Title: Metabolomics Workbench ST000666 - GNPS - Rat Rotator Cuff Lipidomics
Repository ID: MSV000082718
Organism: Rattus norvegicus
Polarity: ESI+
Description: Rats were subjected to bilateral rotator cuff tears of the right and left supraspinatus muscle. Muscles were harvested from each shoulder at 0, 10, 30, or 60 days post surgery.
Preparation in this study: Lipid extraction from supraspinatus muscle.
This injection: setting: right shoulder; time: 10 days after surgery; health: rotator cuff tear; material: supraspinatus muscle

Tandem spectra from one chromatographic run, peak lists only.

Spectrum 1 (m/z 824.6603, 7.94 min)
         M/Z       Height
-------------------------
    184.0743          329
    641.6044           37
    683.6054           28
    758.5735           35
    765.5990           75
    798.6758           29
    810.6043           30
    816.6577          924
    824.6646          999

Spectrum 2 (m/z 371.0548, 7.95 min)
         M/Z       Height
-------------------------
    116.9682           50
    195.0365          329
    310.9997           40
    329.0078           90
    339.2904          999
    371.0551          346

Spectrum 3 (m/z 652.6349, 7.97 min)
         M/Z       Height
-------------------------
    355.2856          629
    379.2860          902
    381.3010          103
    387.2917          180
    407.3175          106
    547.4737          106
    575.5050          495
    617.5168           91
    644.5341          999
    652.6312          231

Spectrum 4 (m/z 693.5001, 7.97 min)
         M/Z       Height
-------------------------
    321.2114          229
    341.3067          999
    361.2747          191
    379.2856          258
    575.5032          282
    627.5400          268
    633.4766          453
    645.5468          416
    652.5554          692
    662.5729          762

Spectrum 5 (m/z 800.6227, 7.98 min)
         M/Z       Height
-------------------------
    184.0730           98
    321.2128           61
    341.3041           74
    633.4774          111
    645.5466           61
    652.5513           70
    659.5983          214
    662.5765           86
    693.5439          999
    800.6329          550

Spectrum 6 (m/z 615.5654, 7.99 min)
         M/Z       Height
-------------------------
    252.2694           55
    264.2691          543
    282.2805           76
    340.2922           61
    341.2946           57
    576.5700          263
    580.5320          213
    584.5736           52
    602.5880          999
    615.5667          132

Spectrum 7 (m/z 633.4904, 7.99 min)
         M/Z       Height
-------------------------
    264.2682          588
    282.2785           61
    576.5732           83
    580.5309          120
    584.5795           81
    602.5883          999
    603.5312           65
    620.5257          167
    620.6016          113
    633.4826          252

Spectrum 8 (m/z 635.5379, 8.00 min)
         M/Z       Height
-------------------------
    264.2678          375
    580.5308          108
    584.5794          105
    602.5871          999
    620.5189          158
    620.5981           88
    633.4921          363
    633.5504           81
    633.6387           78
    635.5387          226

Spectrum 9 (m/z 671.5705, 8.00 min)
         M/Z       Height
-------------------------
    311.2387           61
    315.2697           59
    339.2887           64
    387.2895           52
    389.3025           47
    602.5846          112
    635.5366           82
    653.5488          162
    654.5584           51
    669.5344          999

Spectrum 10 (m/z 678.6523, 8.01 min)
         M/Z       Height
-------------------------
     59.0637           90
    379.2867           98
    381.3014           77
    602.5942           98
    635.5343           85
    653.5476          164
    669.5360          551
    670.5465          240
    671.5602          999
    678.6511          368

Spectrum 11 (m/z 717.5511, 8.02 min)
         M/Z       Height
-------------------------
    339.2876          351
    367.3198          735
    653.5539          670
    671.5583          671
    686.1898          301
    686.2085          556
    688.2020          782
    688.5893          999
    712.5883          821
    717.5422          896

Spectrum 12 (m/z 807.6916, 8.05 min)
         M/Z       Height
-------------------------
    184.0735          230
    185.0763           32
    359.0314           30
    429.0934           46
    618.6196           54
    684.2062          225
    748.6221           53
    759.5775          999
    807.6953          474

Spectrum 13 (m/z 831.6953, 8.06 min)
         M/Z       Height
-------------------------
    184.0736          304
    640.6000           69
    686.6207          105
    764.5958          164
    823.6706          358
    827.6351           72
    827.7042          999
    831.6937          410

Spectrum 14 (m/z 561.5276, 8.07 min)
         M/Z       Height
-------------------------
    195.0357          713
    237.0833          999
    431.1141           70
    431.3611           42
    431.3850           51
    561.5260          302

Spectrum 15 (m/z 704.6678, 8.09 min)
         M/Z       Height
-------------------------
     59.0636          138
    628.6050           31
    667.5245           16
    668.5299           47
    668.5980          381
    704.6693          999

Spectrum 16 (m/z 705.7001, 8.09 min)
         M/Z       Height
-------------------------
     59.0636          561
    262.2533           60
    313.2733           63
    628.6091          311
    629.6093          140
    647.6176           43
    667.5272           59
    668.5350          174
    668.5976          999
    703.5866           92

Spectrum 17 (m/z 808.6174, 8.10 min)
         M/Z       Height
-------------------------
    184.0737          151
    389.3068           97
    392.2941           90
    417.3363          181
    667.6048           72
    668.5998           93
    704.6700          598
    705.5557           84
    705.6727          999
    749.5057           56

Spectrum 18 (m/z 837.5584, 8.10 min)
         M/Z       Height
-------------------------
    184.0736           70
    389.3083           49
    417.3355          115
    643.5227          194
    667.6060           44
    704.6660          174
    705.6689          266
    749.5098           42
    808.5985          999
    837.5583           73

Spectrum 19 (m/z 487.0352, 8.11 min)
         M/Z       Height
-------------------------
    146.8728           38
    250.9948           33
    279.0943           39
    324.9039           32
    337.2756          999
    342.9189           48
    427.0126          227
    445.0224          112
    487.0339           90

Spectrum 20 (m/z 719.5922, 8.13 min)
         M/Z       Height
-------------------------
    337.2750          211
    339.2897          140
    365.3051           94
    367.3212          322
    628.6077          158
    629.5515          999
    647.5611          261
    659.4962          133
    664.5874          481
    683.5229          974

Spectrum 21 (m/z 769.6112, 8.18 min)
         M/Z       Height
-------------------------
    184.0735           62
    407.3162          280
    623.5079          112
    628.5406          488
    669.5445          270
    669.5994           58
    710.5196           53
    711.5511           82
    728.4061           69
    728.5829          999

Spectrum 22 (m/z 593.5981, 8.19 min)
         M/Z       Height
-------------------------
    195.0359           74
    309.3271          210
    310.3119          443
    327.3028           23
    327.3405          205
    575.5411           30
    593.5955          999

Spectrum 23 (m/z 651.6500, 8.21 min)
         M/Z       Height
-------------------------
     59.0638           39
    252.2707           75
    264.2698          341
    282.2810           44
    618.6227           90
    630.5590           33
    630.6205          329
    648.6297          999
    651.6515          399

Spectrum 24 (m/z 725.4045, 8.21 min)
         M/Z       Height
-------------------------
    264.2714          149
    618.6201           76
    630.6208          285
    633.6373           82
    648.5607           58
    648.6307          935
    651.5341          455
    651.6502          999
    665.0046           59
    725.3993          416

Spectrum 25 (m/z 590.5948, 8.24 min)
         M/Z       Height
-------------------------
    250.2579          326
    252.2676           96
    264.2739          457
    590.5867          999

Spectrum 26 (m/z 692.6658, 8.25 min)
         M/Z       Height
-------------------------
    264.2683          191
    369.3036          352
    393.2993          196
    407.3157          246
    617.5494          311
    647.5573          203
    648.6314          289
    666.5693          948
    666.6418          999
    692.6663          407

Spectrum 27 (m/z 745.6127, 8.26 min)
         M/Z       Height
-------------------------
    405.2993           99
    407.3131          386
    599.5073          346
    604.5449           80
    666.5868          114
    666.6484           92
    687.5600          165
    704.5845          999
    709.5420          367
    745.6085          275

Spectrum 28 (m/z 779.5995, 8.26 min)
         M/Z       Height
-------------------------
    183.0659          116
    184.0722           46
    407.3172          121
    599.5076          127
    604.5457           45
    666.6366           52
    704.5828          377
    709.5388          181
    745.6029          404
    779.5953          999

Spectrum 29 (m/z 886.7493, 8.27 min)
         M/Z       Height
-------------------------
    184.0735           45
    655.6196           46
    656.6279          101
    779.6055           34
    780.6193          218
    811.6035           52
    830.6815           31
    839.6890          854
    869.6788          999
    886.7457          132

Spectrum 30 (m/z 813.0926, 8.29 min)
         M/Z       Height
-------------------------
    264.2702          226
    614.6263          145
    632.6364          486
    650.6475           69
    794.6898          999

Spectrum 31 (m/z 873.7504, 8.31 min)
         M/Z       Height
-------------------------
    184.0738          312
    797.7007           82
    815.7039          999
    837.6871           38
    841.7184          776
    873.7626          757

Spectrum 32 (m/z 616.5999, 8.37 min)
         M/Z       Height
-------------------------
    262.2531          152
    264.2719           37
    313.2754          269
    314.2783           41
    341.3061          300
    579.5358          999
    581.5424          144
    597.5469           35
    614.5737          184
    616.6030          424

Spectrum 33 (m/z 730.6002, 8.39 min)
         M/Z       Height
-------------------------
    383.3170           38
    632.6316           99
    670.6126          999
    728.5813          122
    730.5975          169

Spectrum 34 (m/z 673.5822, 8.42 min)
         M/Z       Height
-------------------------
    341.3065          156
    381.3011          235
    383.3177          134
    549.4826          138
    605.5522          626
    636.6268          142
    654.5707          544
    654.6401          999
    659.5281          560
    673.5777          479

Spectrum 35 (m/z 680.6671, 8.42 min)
         M/Z       Height
-------------------------
     59.0637          177
    381.3021          820
    383.3176          153
    407.3163          158
    409.3337          156
    575.5043          259
    603.5377          223
    654.6435          111
    673.6158          413
    680.6665          999

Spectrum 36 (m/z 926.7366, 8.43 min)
         M/Z       Height
-------------------------
    184.0742          123
    599.5050          234
    629.4789          652
    661.6163          669
    706.6843          781
    771.6136          159
    802.5823          189
    802.6725          868
    909.7179          126
    926.7458          999

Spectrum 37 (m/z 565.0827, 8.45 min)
         M/Z       Height
-------------------------
    195.0361          229
    310.9968           39
    329.0088          120
    339.2921           82
    341.3055           97
    371.0557          999
    563.5379          115
    565.0835           49

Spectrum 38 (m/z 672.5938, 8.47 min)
         M/Z       Height
-------------------------
    252.2701           82
    262.2536           78
    264.2703          986
    282.2804          144
    387.2909          202
    600.6116           40
    612.6097          147
    630.6212          999
    648.6323          115

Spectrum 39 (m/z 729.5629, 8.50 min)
         M/Z       Height
-------------------------
    309.1867           46
    339.2935           52
    347.2037           40
    367.3224           63
    579.5352          570
    631.5667          384
    666.6013           82
    666.6351           37
    694.5430          103
    729.5653          999

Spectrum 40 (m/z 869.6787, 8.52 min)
         M/Z       Height
-------------------------
     59.0638           30
    197.0815           21
    668.6335           31
    729.5627           42
    792.6190           82
    793.6156          180
    811.6360           16
    833.6078           18
    851.7006          215
    869.6805          999

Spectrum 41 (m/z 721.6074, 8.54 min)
         M/Z       Height
-------------------------
     59.0638           58
    407.3191           35
    685.5385          999

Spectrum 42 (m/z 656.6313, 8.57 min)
         M/Z       Height
-------------------------
    262.2537          221
    264.2715           47
    280.2625           46
    282.2834           15
    327.0638           14
    439.3809           22
    621.5787           31
    626.6158           32
    638.6295          101
    656.6359          999

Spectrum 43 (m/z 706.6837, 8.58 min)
         M/Z       Height
-------------------------
     59.0633           96
    263.2372           52
    407.3169          922
    409.3324          792
    601.5204          999
    630.6194           35
    656.6373          112
    689.5726          150
    706.6749          451

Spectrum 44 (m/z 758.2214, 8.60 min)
         M/Z       Height
-------------------------
    184.0729          225
    281.0530           65
    299.0619           90
    415.0383           48
    429.0909           79
    503.1086          105
    711.5556          266
    747.5141           54
    747.6128          999
    758.2235          873

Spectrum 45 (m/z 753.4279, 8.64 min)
         M/Z       Height
-------------------------
    340.0043           12
    361.2736           24
    364.2617           10
    379.3935           44
    688.6232          188
    724.5321           63
    724.5883           34
    724.6948          216
    736.4077           13
    753.4299          999

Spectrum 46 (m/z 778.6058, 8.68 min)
         M/Z       Height
-------------------------
    182.0815           74
    387.2888           30
    435.3473           36
    575.5039           33
    627.5333           47
    694.6019           36
    694.6852          144
    732.5625          132
    732.6130          239
    778.6137          999

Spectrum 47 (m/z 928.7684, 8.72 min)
         M/Z       Height
-------------------------
    293.2126          102
    601.5220          280
    629.4810          491
    631.4958          387
    644.6374           35
    684.6287          223
    893.7263           62
    911.7360          126
    928.7667          999

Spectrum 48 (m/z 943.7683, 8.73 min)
         M/Z       Height
-------------------------
     59.0636           21
    293.2119           28
    601.5230           97
    629.4810          167
    631.4955          132
    893.7279           27
    911.7354           36
    928.7671          330
    943.7766          999

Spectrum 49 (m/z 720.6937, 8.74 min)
         M/Z       Height
-------------------------
     59.0635           88
    184.0732           63
    407.3162          102
    421.3321          691
    423.3465          663
    579.5377          151
    601.5203          786
    615.5379           98
    703.5934          151
    720.6966          999

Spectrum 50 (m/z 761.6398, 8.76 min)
         M/Z       Height
-------------------------
    184.0733          565
    185.0759           82
    411.3487          255
    455.3170           56
    651.5382           88
    720.6228           35
    739.5855           39
    756.6149          999

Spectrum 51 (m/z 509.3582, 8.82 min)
         M/Z       Height
-------------------------
    145.0667           36
    151.0775           37
    161.1326           76
    177.1630           53
    197.0820          680
    237.1113           61
    299.1605           94
    299.2715           34
    448.9922          591
    509.3658          999

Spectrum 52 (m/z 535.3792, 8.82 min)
         M/Z       Height
-------------------------
    197.0814          999
    237.1167           98
    364.9035          168
    448.9917          383
    449.0236           87
    491.3483          102
    509.0123          196
    509.3629          703
    517.3726           98
    535.3781          965

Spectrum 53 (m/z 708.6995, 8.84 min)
         M/Z       Height
-------------------------
     59.0638          122
    409.3329          296
    411.3478           60
    435.3487           67
    575.5062           79
    577.5209           75
    603.5369          130
    632.6368           48
    682.5999           98
    708.6953          999

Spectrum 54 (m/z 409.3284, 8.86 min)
         M/Z       Height
-------------------------
     55.0564           39
     59.0638           20
     67.0583           87
     71.0513          146
     83.0916           48
    135.1119          124
    409.3336          999

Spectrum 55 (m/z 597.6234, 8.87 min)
         M/Z       Height
-------------------------
    163.1104           41
    165.0911          195
    175.1097           31
    191.1089           31
    195.0368           44
    205.1245           38
    371.0515           77
    409.3319           54
    429.3751          999

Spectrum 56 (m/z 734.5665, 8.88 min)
         M/Z       Height
-------------------------
     59.0636           73
    184.0738          244
    435.3470          138
    437.3657          124
    573.4904           62
    599.5067          806
    601.5228          112
    623.5065          360
    649.5207          999
    734.5746          754

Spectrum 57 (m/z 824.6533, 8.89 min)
         M/Z       Height
-------------------------
    184.0738          142
    226.1078           56
    599.5051           24
    734.5750           36
    734.7200           26
    758.5705          673
    766.5776           27
    806.5720          688
    806.6857           50
    824.6588          999

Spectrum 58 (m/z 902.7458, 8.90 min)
         M/Z       Height
-------------------------
    184.0730           87
    575.5061           41
    629.4834           34
    689.6465          522
    770.5964           52
    806.5738           37
    824.6581          140
    830.5688          212
    830.6965          999
    902.7555          588

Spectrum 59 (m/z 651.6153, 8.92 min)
         M/Z       Height
-------------------------
    252.2695           43
    264.2698          464
    265.2729          181
    282.2809           72
    614.6213           38
    615.6281           99
    632.6355          226
    633.6385          999

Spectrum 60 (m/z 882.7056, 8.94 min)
         M/Z       Height
-------------------------
    184.0736          171
    844.7265          144
    846.6988          999
    882.6946           41
